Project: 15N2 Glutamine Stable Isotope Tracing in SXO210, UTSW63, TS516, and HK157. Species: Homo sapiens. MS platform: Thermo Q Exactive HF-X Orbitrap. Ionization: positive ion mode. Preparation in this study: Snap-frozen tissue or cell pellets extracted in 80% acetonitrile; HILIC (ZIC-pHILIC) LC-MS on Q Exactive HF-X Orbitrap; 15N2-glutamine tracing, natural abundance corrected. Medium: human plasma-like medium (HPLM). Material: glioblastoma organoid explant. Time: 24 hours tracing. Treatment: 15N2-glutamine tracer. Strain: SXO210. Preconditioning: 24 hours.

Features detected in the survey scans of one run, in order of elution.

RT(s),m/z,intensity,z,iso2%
227,546.252,1.5e5,-,-
227,274.164,1.3e5,-,-
227,114.073,1.3e5,-,-
227,341.180,8.1e4,-,-
227,651.532,7.5e4,-,-
227,248.211,6.9e4,-,-
227,335.278,6.9e4,-,-
227,105.070,5.9e4,-,-
227,210.112,5.7e4,-,-
227,184.073,4.2e4,-,-
227,614.481,3.8e4,-,-
227,630.551,3.4e4,-,-
227,256.710,3.1e4,-,-
228,340.745,2.4e5,-,-
228,321.297,1.3e5,-,-
228,244.263,8.2e4,-,-
228,663.451,6.5e4,-,-
228,144.065,5.8e4,-,-
228,176.091,5.7e4,-,-
228,342.263,4.9e4,-,-
229,99.055,6.5e5,-,-
229,242.283,3.8e5,-,-
229,161.128,2.2e5,-,-
229,362.304,1.7e5,-,-
229,782.566,1.3e5,-,-
229,332.241,1.3e5,-,-
229,194.119,9.8e4,-,-
229,287.051,8.9e4,-,-
229,209.128,7.0e4,-,-
229,243.182,6.6e4,-,-
229,768.551,5.9e4,-,-
229,194.138,5.9e4,-,-
229,152.107,5.7e4,-,-
229,750.540,4.5e4,-,-
229,224.908,4.0e4,-,-
230,234.205,9.6e4,-,-
230,87.091,7.3e4,-,-
230,158.117,5.3e4,-,-
230,115.086,5.1e4,-,-
230,156.042,3.1e4,-,-
232,225.237,1.3e5,-,-
232,123.080,6.8e4,-,-
232,150.108,5.6e4,-,-
232,498.398,4.9e4,-,-
232,296.102,3.4e4,-,-
233,243.287,8.5e4,-,-
233,120.065,5.1e4,-,-
234,132.101,5.7e5,-,-
234,260.185,3.7e5,1,-
234,216.122,2.0e5,-,-
234,258.169,1.9e5,-,-
234,519.224,1.2e5,-,-
234,316.174,8.6e4,-,-
234,268.099,6.9e4,-,-
234,216.195,6.1e4,-,-
234,195.087,4.7e4,-,-
234,244.153,4.6e4,-,-
234,476.304,3.9e4,-,-
234,96.080,3.3e4,-,-
235,252.108,7.8e4,-,-
235,518.898,5.0e4,-,-
235,704.511,4.1e4,-,-
236,136.086,5.5e4,-,-
236,169.085,4.9e4,-,-
236,210.997,4.5e4,-,-
236,149.059,3.7e4,-,-
237,518.221,4.1e5,-,-
237,152.070,1.9e5,-,-
237,194.080,7.3e4,-,-
237,529.411,5.1e4,-,-
237,82.065,4.0e4,-,-
237,222.083,3.2e4,-,-
237,496.418,3.1e4,-,-
239,145.985,6.0e4,-,-
239,115.094,5.6e4,-,-
239,200.968,5.4e4,-,-
239,320.872,4.5e4,-,-
239,151.086,4.5e4,-,-
239,252.048,4.2e4,-,-
239,113.059,4.0e4,-,-
240,190.107,1.3e5,-,-
240,150.116,1.2e5,-,-
240,212.100,1.0e5,-,-
240,230.247,8.6e4,-,-
240,145.133,7.5e4,-,-
240,184.133,6.6e4,-,-
240,450.267,4.9e4,-,-
240,73.028,4.4e4,-,-
240,83.074,4.2e4,-,-
240,409.199,4.2e4,-,-
241,150.109,8.3e4,-,-
241,202.143,5.7e4,-,-
241,130.122,4.7e4,-,-
241,454.372,4.6e4,-,-
241,114.055,3.7e4,-,-
241,209.153,3.0e4,-,-
242,174.112,9.8e4,-,-
242,138.066,5.6e4,-,-
242,126.066,4.7e4,-,-
242,162.076,4.6e4,-,-
